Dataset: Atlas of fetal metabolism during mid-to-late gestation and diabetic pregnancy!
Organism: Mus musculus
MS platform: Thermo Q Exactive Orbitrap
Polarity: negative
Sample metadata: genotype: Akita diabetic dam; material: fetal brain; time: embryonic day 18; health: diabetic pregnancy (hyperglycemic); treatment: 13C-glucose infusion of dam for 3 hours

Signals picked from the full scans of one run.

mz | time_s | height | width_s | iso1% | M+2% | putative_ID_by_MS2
631.1362 | 429 | 3.6e5 | 12 | 19 | - |
124.0053 | 432 | 3.3e8 | 24 | 0 | 5 |
249.0200 | 432 | 4.9e7 | 18 | 4 | 9 |
125.0086 | 432 | 7.1e6 | 24 | - | - |
318.0933 | 432 | 6.2e6 | 21 | 10 | 2 |
381.1073 | 432 | 3.8e6 | 18 | 12 | 4 |
171.0042 | 432 | 3.6e6 | 21 | 4 | - |
130.0489 | 432 | 3.5e6 | 21 | 6 | - |
316.0318 | 432 | 2.7e6 | 24 | 9 | 4 |
125.0047 | 432 | 2.3e6 | 24 | - | - |
125.0023 | 432 | 1.0e6 | 24 | - | - |
298.0215 | 432 | 8.5e5 | 21 | - | - |
271.0020 | 432 | 8.0e5 | 30 | - | - |
374.0338 | 432 | 7.0e5 | 18 | 24 | 11 |
256.0935 | 432 | 5.6e5 | 21 | - | - |
197.0200 | 432 | 4.2e5 | 24 | - | - |
310.0886 | 432 | 4.0e5 | 24 | - | - |
250.0185 | 432 | 3.6e5 | 18 | - | - |
88.0385 | 435 | 1.6e7 | 12 | 6 | 2 |
123.9904 | 435 | 3.0e6 | 24 | - | - |
124.0219 | 435 | 2.5e6 | 15 | 4 | 6 |
505.1022 | 435 | 2.2e6 | 18 | 12 | 14 |
630.1160 | 435 | 1.0e6 | 15 | - | - |
123.9865 | 435 | 8.7e5 | 18 | - | - |
124.0243 | 435 | 6.0e5 | 24 | - | - |
124.0256 | 435 | 4.4e5 | 18 | - | - |
363.0709 | 435 | 4.3e5 | 18 | 28 | 20 |
755.1300 | 435 | 4.0e5 | 15 | - | - |
248.9770 | 435 | 2.7e5 | 24 | - | - |
147.0664 | 438 | 4.4e6 | 12 | - | - |
91.0485 | 438 | 1.3e6 | 21 | - | - |
511.1567 | 438 | 1.3e6 | 16 | 14 | 9 |
387.1620 | 438 | 8.4e5 | 18 | 13 | - |
636.1704 | 438 | 5.9e5 | 16 | - | - |
380.0887 | 438 | 4.0e5 | 16 | - | - |
270.0746 | 438 | 3.0e5 | 22 | 18 | - |
175.0008 | 438 | 2.6e5 | 36 | - | - |
425.0506 | 438 | 2.4e5 | 16 | - | - |
130.0601 | 441 | 2.7e7 | 22 | 4 | - |
88.0385 | 441 | 2.4e7 | 19 | 4 | 2 |
300.0371 | 441 | 1.2e7 | 24 | 9 | 5 |
359.0399 | 441 | 3.8e6 | 31 | 14 | 3 |
175.0469 | 441 | 1.5e6 | 16 | 6 | - |
471.0666 | 441 | 1.1e6 | 24 | 20 | - |
358.0437 | 441 | 1.0e6 | 31 | - | - |
386.1435 | 441 | 9.6e5 | 19 | 9 | - |
174.9990 | 441 | 9.2e5 | 19 | 10 | - |
255.0748 | 441 | 8.1e5 | 19 | - | - |
175.0289 | 441 | 5.8e5 | 19 | - | - |
123.9685 | 441 | 5.3e5 | 16 | - | - |
365.0333 | 441 | 5.1e5 | 31 | - | - |
787.1102 | 441 | 3.3e5 | 22 | 40 | - |
174.9604 | 441 | 3.1e5 | 16 | - | - |
175.0351 | 441 | 2.5e5 | 28 | - | - |
71.0120 | 441 | 2.5e5 | 39 | - | - |
277.0567 | 441 | 2.4e5 | 19 | - | - |
175.0226 | 444 | 1.7e8 | 25 | 7 | 1 |
346.0530 | 444 | 8.3e6 | 22 | 13 | 3 |
174.0149 | 444 | 5.1e6 | 42 | - | - |
115.0016 | 444 | 1.8e6 | 25 | - | - |
261.1297 | 444 | 9.6e5 | 16 | 12 | - |
190.0336 | 444 | 7.9e5 | 25 | 7 | - |
310.1231 | 444 | 5.0e5 | 19 | 34 | 27 |
87.0068 | 444 | 4.1e5 | 21 | - | - |
349.0387 | 444 | 3.6e5 | 22 | - | - |
113.0223 | 444 | 3.3e5 | 30 | - | - |
793.1660 | 444 | 3.1e5 | 15 | - | - |
112.9860 | 444 | 2.9e5 | 25 | - | - |
316.1434 | 444 | 2.7e5 | 19 | - | - |
88.0293 | 444 | 2.6e5 | 19 | - | - |
276.1292 | 444 | 2.5e5 | 19 | - | - |
131.0570 | 444 | 2.5e5 | 22 | - | - |
145.0535 | 444 | 2.5e5 | 16 | - | - |
102.0177 | 444 | 2.5e5 | 25 | - | - |
130.0436 | 444 | 2.4e5 | 19 | - | - |
145.0597 | 447 | 3.3e7 | 25 | 17 | 19 |
351.0541 | 447 | 1.5e7 | 25 | 13 | 3 |
662.0969 | 447 | 2.6e6 | 25 | 31 | 11 |
148.0697 | 447 | 1.9e6 | 25 | - | - |
175.0161 | 447 | 1.2e6 | 28 | - | - |
127.0492 | 447 | 9.4e5 | 25 | 16 | 15 |
149.0731 | 447 | 6.1e5 | 25 | - | - |
540.0497 | 447 | 3.7e5 | 25 | 23 | - |
175.0554 | 447 | 3.4e5 | 16 | - | - |
174.9918 | 447 | 3.2e5 | 25 | - | - |
108.0104 | 447 | 3.2e5 | 21 | - | - |
522.0836 | 447 | 3.0e5 | 19 | 19 | - |
113.0336 | 447 | 2.6e5 | 28 | - | - |
146.0570 | 447 | 2.3e5 | 25 | - | - |
131.0441 | 450 | 2.7e6 | 24 | 7 | - |
112.0496 | 450 | 1.5e6 | 45 | 6 | - |
175.0489 | 450 | 1.2e6 | 12 | 7 | - |
175.0072 | 450 | 4.1e5 | 25 | - | - |
175.0401 | 450 | 2.4e5 | 15 | - | - |
371.0802 | 453 | 1.9e6 | 30 | 13 | 4 |
175.0383 | 453 | 3.4e5 | 25 | - | - |
175.0036 | 453 | 2.5e5 | 21 | - | - |
367.0488 | 456 | 3.4e6 | 33 | 13 | 4 |
379.0660 | 456 | 5.1e5 | 30 | 14 | - |
350.0464 | 456 | 4.6e5 | 27 | - | - |
385.0595 | 459 | 1.8e6 | 27 | 14 | 3 |
431.0877 | 459 | 1.7e6 | 24 | 14 | 9 |
161.0434 | 462 | 3.1e6 | 15 | 15 | - |
152.5325 | 462 | 1.3e6 | 23 | 13 | - |
150.0571 | 462 | 9.8e5 | 9 | 17 | - |
364.0858 | 462 | 4.2e5 | 18 | 21 | 16 |
306.0742 | 465 | 2.5e7 | 20 | 11 | 4 |
96.9677 | 465 | 6.3e6 | 9 | - | - |
286.0581 | 465 | 3.9e6 | 23 | 32 | 24 |
149.0538 | 465 | 3.7e6 | 11 | - | - |
292.0782 | 465 | 1.9e6 | 23 | - | - |
289.0682 | 465 | 7.6e5 | 23 | - | - |
104.0607 | 465 | 7.1e5 | 12 | - | - |
390.0777 | 465 | 4.5e5 | 17 | 15 | - |
337.0752 | 465 | 4.3e5 | 21 | 18 | 32 |
322.0755 | 465 | 3.2e5 | 17 | - | - |
166.0157 | 465 | 2.9e5 | 23 | 15 | - |
290.0714 | 465 | 2.5e5 | 20 | - | - |
291.0750 | 465 | 2.4e5 | 23 | - | - |
188.0543 | 468 | 2.6e6 | 17 | 12 | 14 |
163.0501 | 468 | 1.5e6 | 17 | 11 | 23 |
104.0333 | 468 | 1.1e6 | 14 | 13 | - |
489.1386 | 468 | 4.3e5 | 20 | 24 | - |
231.0602 | 468 | 3.8e5 | 17 | - | - |
338.0702 | 468 | 2.9e5 | 17 | - | - |
146.0374 | 468 | 2.6e5 | 14 | - | - |
521.1279 | 468 | 2.4e5 | 14 | 35 | - |
96.9677 | 471 | 1.6e7 | 12 | - | - |
214.0465 | 471 | 1.3e7 | 20 | 5 | 1 |
102.0541 | 471 | 4.2e6 | 21 | - | - |
103.0574 | 471 | 1.2e6 | 21 | - | - |
110.9832 | 471 | 7.9e5 | 14 | - | - |
307.0709 | 471 | 5.0e5 | 12 | - | - |
261.0709 | 471 | 3.4e5 | 14 | 17 | 26 |
146.0234 | 471 | 3.2e5 | 17 | - | - |
146.0438 | 474 | 3.7e7 | 21 | - | - |
244.0571 | 474 | 2.4e7 | 21 | 6 | 1 |
148.0505 | 474 | 2.0e7 | 21 | - | - |
147.0471 | 474 | 1.6e7 | 21 | - | - |
149.0538 | 474 | 7.2e6 | 15 | - | - |
182.0566 | 474 | 5.4e6 | 21 | 5 | 1 |
150.0571 | 474 | 2.7e6 | 15 | 20 | - |
128.0332 | 474 | 1.8e6 | 29 | - | - |
122.9832 | 474 | 1.1e6 | 21 | - | - |
329.1093 | 474 | 1.1e6 | 18 | - | - |
78.9572 | 474 | 1.1e6 | 21 | - | - |
130.0400 | 474 | 7.2e5 | 21 | - | - |
331.1161 | 474 | 6.4e5 | 18 | - | - |
427.1217 | 474 | 5.8e5 | 15 | 13 | - |
129.0366 | 474 | 5.5e5 | 23 | - | - |
330.1128 | 474 | 5.2e5 | 18 | - | - |
397.1116 | 474 | 5.0e5 | 15 | 10 | - |
225.0625 | 474 | 4.4e5 | 21 | - | - |
168.0410 | 474 | 4.1e5 | 21 | - | - |
200.0671 | 474 | 3.1e5 | 21 | - | - |
365.1217 | 474 | 2.8e5 | 15 | - | - |
332.1195 | 474 | 2.4e5 | 18 | 34 | - |
95.9598 | 474 | 2.3e5 | 15 | - | - |
133.0315 | 477 | 2.3e6 | 12 | 15 | - |
152.0096 | 477 | 6.3e5 | 21 | 5 | - |
280.0335 | 477 | 4.4e5 | 15 | - | - |
154.0599 | 477 | 3.8e5 | 92 | - | - |
174.0151 | 480 | 1.4e6 | 34 | - | - |
74.0229 | 480 | 4.3e5 | 21 | - | - |
174.0488 | 480 | 4.0e5 | 22 | - | - |
174.0386 | 483 | 1.5e8 | 18 | 8 | 2 |
350.0701 | 483 | 1.1e6 | 27 | 18 | 4 |
114.0176 | 483 | 9.5e5 | 22 | 7 | - |
177.0487 | 483 | 8.6e5 | 24 | - | - |
175.0357 | 483 | 5.1e5 | 24 | - | - |
272.0521 | 483 | 3.0e5 | 18 | - | - |
357.1041 | 483 | 3.0e5 | 19 | - | - |
334.1229 | 483 | 2.5e5 | 18 | - | - |
130.0489 | 486 | 2.8e6 | 24 | 6 | 2 |
174.0859 | 486 | 1.6e6 | 19 | 11 | 4 |
174.0465 | 486 | 9.5e5 | 22 | - | - |
174.0449 | 486 | 7.4e5 | 24 | - | - |
131.0805 | 486 | 5.9e5 | 19 | 8 | - |
160.0593 | 486 | 5.6e5 | 18 | 7 | - |
156.0280 | 486 | 5.1e5 | 24 | 11 | - |
174.0288 | 486 | 4.5e5 | 27 | - | - |
178.0521 | 486 | 4.1e5 | 24 | - | - |
174.0540 | 486 | 3.1e5 | 22 | - | - |
166.0272 | 486 | 2.9e5 | 22 | - | - |
174.0047 | 486 | 2.3e5 | 16 | - | - |
132.0282 | 489 | 1.1e7 | 25 | - | - |
133.0315 | 489 | 3.3e6 | 15 | - | - |
134.0348 | 489 | 2.5e6 | 25 | - | - |
135.0382 | 489 | 9.4e5 | 22 | 17 | - |
174.0620 | 489 | 9.3e5 | 24 | 10 | - |
134.0451 | 489 | 7.7e5 | 28 | - | - |
349.0860 | 489 | 6.3e5 | 16 | 17 | 9 |
174.0994 | 489 | 3.5e5 | 19 | - | - |
174.0263 | 489 | 2.6e5 | 24 | - | - |
147.0278 | 492 | 3.6e6 | 19 | - | - |
300.0467 | 492 | 5.3e5 | 22 | 14 | 10 |
174.0662 | 492 | 4.2e5 | 25 | 8 | - |
173.9769 | 492 | 2.8e5 | 25 | - | - |
487.0962 | 495 | 1.9e6 | 22 | 16 | 3 |
273.0362 | 495 | 4.9e5 | 25 | 8 | - |
384.0755 | 495 | 3.9e5 | 25 | 16 | - |
171.0043 | 498 | 4.0e6 | 18 | 14 | 10 |
346.0525 | 498 | 7.0e5 | 37 | 21 | 15 |
366.0649 | 498 | 6.4e5 | 25 | 16 | 5 |
87.0069 | 498 | 3.2e5 | 40 | - | - |
280.1017 | 498 | 2.9e5 | 18 | 13 | - |
429.0547 | 498 | 2.3e5 | 19 | 11 | - |
209.0282 | 501 | 3.1e6 | 31 | 5 | 3 |
363.0309 | 501 | 6.7e5 | 15 | 23 | 15 |
192.0210 | 501 | 4.8e5 | 34 | 16 | - |
401.0542 | 504 | 9.0e5 | 18 | 13 | 4 |
419.0648 | 504 | 6.2e5 | 18 | 17 | - |
381.0412 | 504 | 5.3e5 | 18 | 21 | 99 |
323.0261 | 508 | 2.6e6 | 19 | 11 | 4 |
210.0265 | 508 | 2.5e6 | 16 | 3 | 1 |
119.0240 | 508 | 6.7e5 | 9 | - | - |
515.0513 | 508 | 2.4e5 | 12 | 18 | - |
606.0697 | 511 | 8.7e6 | 19 | 25 | 13 |
94.9787 | 511 | 1.4e6 | 223 | - | - |
118.0207 | 511 | 1.3e6 | 12 | - | - |
302.5313 | 511 | 1.2e6 | 19 | 24 | - |
609.0795 | 511 | 7.3e5 | 19 | 50 | - |
613.1351 | 511 | 3.6e5 | 19 | 29 | 13 |
612.0896 | 511 | 3.5e5 | 19 | 28 | 24 |
611.0862 | 511 | 3.0e5 | 19 | - | - |
426.0190 | 514 | 1.5e7 | 22 | 13 | 4 |
147.0278 | 514 | 6.0e6 | 22 | 11 | 9 |
117.0174 | 514 | 3.8e6 | 19 | - | - |
78.9572 | 514 | 1.9e6 | 12 | - | - |
119.0240 | 514 | 1.3e6 | 12 | - | - |
120.0274 | 514 | 5.0e5 | 19 | 16 | 4 |
465.9982 | 514 | 3.4e5 | 22 | 28 | 16 |
140.0096 | 517 | 3.1e7 | 9 | 4 | 1 |
112.0384 | 517 | 7.5e5 | 31 | - | - |
190.0158 | 517 | 5.7e5 | 28 | - | - |
115.0484 | 517 | 2.5e5 | 31 | - | - |
239.0323 | 520 | 8.8e5 | 22 | 7 | 5 |
139.9908 | 520 | 4.6e5 | 19 | - | - |
140.0033 | 520 | 3.6e5 | 12 | - | - |
567.0367 | 520 | 2.3e5 | 19 | 14 | - |
140.0145 | 520 | 2.3e5 | 16 | - | - |
140.0096 | 523 | 5.0e7 | 13 | 2 | 1 |
281.0288 | 523 | 6.4e6 | 16 | 4 | 2 |
78.9572 | 523 | 2.8e6 | 34 | - | - |
422.0469 | 523 | 4.7e5 | 16 | 7 | - |
704.0829 | 523 | 3.2e5 | 16 | 17 | - |
845.1012 | 523 | 2.9e5 | 16 | 13 | - |
563.0645 | 523 | 2.7e5 | 16 | - | - |
161.9916 | 523 | 2.4e5 | 25 | - | - |
303.0106 | 526 | 2.9e5 | 22 | - | - |
145.0121 | 529 | 1.1e6 | 16 | - | - |
147.0188 | 529 | 4.9e5 | 16 | - | - |
347.0370 | 529 | 4.3e5 | 19 | 13 | - |
146.0154 | 529 | 4.3e5 | 16 | - | - |
266.0862 | 529 | 2.9e5 | 22 | 10 | - |
140.0162 | 529 | 2.3e5 | 19 | - | - |
193.0332 | 533 | 4.7e5 | 25 | 9 | - |
221.0580 | 533 | 4.4e5 | 19 | - | - |
136.0219 | 533 | 3.6e5 | 13 | - | - |
237.9867 | 536 | 2.5e6 | 19 | 3 | - |
333.0567 | 536 | 2.4e6 | 19 | 11 | 3 |
322.0420 | 536 | 6.7e5 | 19 | 11 | - |
320.0727 | 539 | 7.0e5 | 22 | 7 | - |
335.9630 | 539 | 4.0e5 | 15 | - | - |
307.0049 | 539 | 3.5e5 | 25 | - | - |
288.9946 | 539 | 3.4e5 | 22 | - | - |
229.0098 | 539 | 2.8e5 | 22 | 27 | - |
115.0016 | 542 | 1.7e6 | 9 | - | - |
117.0083 | 542 | 5.4e5 | 12 | - | - |
238.8922 | 542 | 4.5e5 | 18 | - | - |
140.9153 | 542 | 4.0e5 | 19 | - | - |
220.8816 | 542 | 3.8e5 | 18 | - | - |
96.9780 | 542 | 2.6e5 | 18 | - | - |
179.0539 | 545 | 4.3e7 | 22 | 7 | 1 |
194.9443 | 545 | 3.8e7 | 18 | 0 | 2 |
96.9677 | 545 | 2.1e7 | 25 | - | - |
277.0309 | 545 | 1.3e7 | 18 | 6 | 2 |
176.9338 | 545 | 1.1e7 | 18 | - | - |
292.9213 | 545 | 8.3e6 | 22 | 1 | 3 |
445.0495 | 545 | 2.8e6 | 15 | 13 | 3 |
254.9113 | 545 | 2.2e6 | 25 | - | - |
285.0167 | 545 | 9.7e5 | 18 | 7 | - |
390.8974 | 545 | 4.7e5 | 18 | - | - |
222.0598 | 545 | 4.6e5 | 22 | 9 | - |
560.1355 | 545 | 3.2e5 | 18 | 21 | - |
284.0203 | 545 | 2.6e5 | 18 | - | - |
158.9231 | 545 | 2.4e5 | 18 | - | - |
133.0122 | 548 | 4.0e7 | 21 | - | - |
134.0155 | 548 | 1.9e7 | 21 | - | - |
135.0189 | 548 | 1.5e7 | 21 | 2 | 7 |
136.0222 | 548 | 6.2e6 | 21 | 17 | 1 |
259.0205 | 548 | 4.6e6 | 25 | 22 | 16 |
356.9966 | 548 | 3.1e6 | 22 | 22 | 17 |
115.0017 | 548 | 2.9e6 | 12 | - | - |
321.0606 | 548 | 1.2e6 | 18 | - | - |
116.0050 | 548 | 1.0e6 | 21 | - | - |
174.9448 | 548 | 8.7e5 | 25 | - | - |
262.0306 | 548 | 7.7e5 | 25 | - | - |
161.0434 | 548 | 7.2e5 | 22 | 8 | - |
334.8770 | 548 | 6.9e5 | 18 | - | - |
359.1168 | 548 | 6.4e5 | 18 | 13 | - |
265.0406 | 548 | 6.0e5 | 25 | - | - |
360.0067 | 548 | 5.8e5 | 22 | - | - |
322.0638 | 548 | 5.6e5 | 18 | - | - |
367.1022 | 548 | 5.6e5 | 18 | 16 | - |
323.0673 | 548 | 4.6e5 | 18 | - | - |
363.0167 | 548 | 4.2e5 | 22 | - | - |
236.9006 | 548 | 4.1e5 | 22 | - | - |
179.0267 | 548 | 3.6e5 | 12 | - | - |
320.0643 | 548 | 3.1e5 | 18 | - | - |
263.0338 | 548 | 3.0e5 | 25 | - | - |
194.9162 | 548 | 2.8e5 | 18 | - | - |
361.0100 | 548 | 2.4e5 | 22 | - | - |
71.0120 | 548 | 2.3e5 | 21 | - | - |
387.0070 | 551 | 1.4e6 | 16 | - | - |
388.0104 | 551 | 7.1e5 | 16 | - | - |
389.0136 | 551 | 6.1e5 | 16 | - | - |
390.0170 | 551 | 5.1e5 | 16 | - | - |
189.0496 | 551 | 5.0e5 | 22 | 13 | - |
314.9030 | 551 | 3.7e5 | 28 | - | - |
454.9727 | 551 | 3.6e5 | 21 | 21 | 17 |
216.9263 | 551 | 3.3e5 | 28 | - | - |
118.0117 | 551 | 2.9e5 | 21 | - | - |
133.0074 | 551 | 2.5e5 | 22 | - | - |
170.9948 | 551 | 2.5e5 | 62 | - | - |
412.8790 | 551 | 2.3e5 | 24 | - | - |
289.0309 | 554 | 2.3e6 | 19 | - | - |
290.0343 | 554 | 1.0e6 | 19 | - | - |
291.0376 | 554 | 9.4e5 | 19 | - | - |
292.0410 | 554 | 8.4e5 | 19 | - | - |
395.0605 | 554 | 6.7e5 | 34 | 13 | - |
293.0443 | 554 | 5.7e5 | 19 | - | - |
168.9886 | 554 | 5.6e5 | 15 | 13 | - |
391.0204 | 554 | 3.3e5 | 16 | - | - |
294.0475 | 554 | 2.8e5 | 19 | - | - |
132.9965 | 554 | 2.5e5 | 12 | - | - |
304.9891 | 557 | 3.5e5 | 25 | - | - |
319.0413 | 557 | 2.8e5 | 19 | 24 | 29 |
299.0126 | 557 | 2.6e5 | 28 | - | - |
135.0277 | 560 | 1.0e7 | 53 | 4 | 1 |
207.0126 | 560 | 7.1e6 | 28 | 6 | 1 |
314.0165 | 560 | 3.6e6 | 22 | 8 | 4 |
415.0334 | 563 | 2.3e5 | 19 | - | - |
565.0432 | 566 | 2.0e6 | 19 | 54 | - |
404.0108 | 566 | 1.8e6 | 16 | 11 | - |
568.0532 | 566 | 9.6e5 | 19 | 57 | - |
567.0497 | 566 | 9.5e5 | 19 | - | - |
152.9842 | 566 | 8.3e5 | 19 | - | - |
571.0632 | 566 | 5.7e5 | 19 | 16 | 6 |
570.0598 | 566 | 3.5e5 | 19 | - | - |
425.0774 | 566 | 2.5e5 | 19 | 18 | - |
195.9900 | 570 | 5.1e6 | 22 | 4 | 5 |
124.0053 | 570 | 1.5e6 | 22 | 2 | 4 |
152.0001 | 570 | 8.6e5 | 22 | 3 | 5 |
241.0098 | 573 | 7.2e5 | 19 | 7 | - |
78.9572 | 573 | 5.7e5 | 19 | - | - |
603.9607 | 573 | 2.5e5 | 22 | 15 | - |
505.9841 | 576 | 1.2e7 | 22 | 13 | 5 |
402.9918 | 576 | 5.2e6 | 19 | 12 | 4 |
527.9532 | 576 | 3.9e6 | 25 | 26 | 15 |
263.4734 | 576 | 2.5e6 | 22 | 23 | - |
426.0191 | 576 | 1.3e6 | 22 | 13 | 4 |
362.0480 | 576 | 1.1e6 | 19 | 13 | 3 |
516.9687 | 576 | 3.0e5 | 16 | 45 | - |
264.4713 | 576 | 2.9e5 | 25 | - | - |
500.9681 | 576 | 2.9e5 | 19 | 14 | - |
241.0575 | 579 | 1.3e6 | 32 | 7 | - |
259.0205 | 582 | 5.1e6 | 19 | 20 | 16 |
262.0306 | 582 | 7.3e5 | 19 | - | - |
265.0406 | 582 | 6.3e5 | 19 | - | - |
263.0338 | 582 | 3.3e5 | 19 | - | - |
166.0522 | 588 | 8.9e5 | 16 | - | - |
563.1086 | 588 | 7.2e5 | 16 | 33 | 23 |
500.0790 | 588 | 2.6e5 | 12 | 24 | - |
151.0360 | 592 | 1.7e6 | 9 | 3 | - |
130.0307 | 592 | 7.0e5 | 13 | - | - |
511.1009 | 592 | 2.3e5 | 16 | 20 | - |
303.0811 | 595 | 2.1e7 | 25 | 13 | 3 |
401.0573 | 595 | 5.9e6 | 19 | 13 | 4 |
285.0708 | 595 | 3.3e6 | 25 | 13 | 2 | C11H13N2O7-
607.1694 | 595 | 2.3e6 | 16 | 27 | 9 | C22H31N4O16-
489.0725 | 595 | 1.2e6 | 16 | 26 | 16 |
492.0825 | 595 | 3.2e5 | 16 | 16 | - |
461.0236 | 595 | 2.5e5 | 19 | 16 | - |
402.0078 | 598 | 8.0e5 | 22 | 8 | - |
184.9834 | 598 | 4.9e5 | 31 | 14 | 10 |
325.0627 | 598 | 4.0e5 | 16 | 14 | - |
146.0437 | 601 | 3.8e5 | 22 | 6 | - |
190.0336 | 601 | 2.8e5 | 22 | 6 | - |
289.0658 | 607 | 6.6e5 | 16 | 11 | - |
236.0214 | 607 | 4.0e5 | 19 | 9 | 5 |
611.1400 | 611 | 8.7e6 | 19 | 28 | 11 |
305.0665 | 611 | 2.2e6 | 19 | 26 | - |
633.1227 | 611 | 4.4e5 | 19 | 25 | 9 |
709.1151 | 611 | 2.9e5 | 22 | 28 | 15 |
353.0018 | 614 | 5.1e5 | 16 | 7 | - |
166.0522 | 617 | 9.5e5 | 39 | - | - |
88.9862 | 617 | 6.7e5 | 19 | - | - |
96.9582 | 617 | 6.2e5 | 10 | - | - |
535.0801 | 617 | 3.7e5 | 19 | 36 | - |
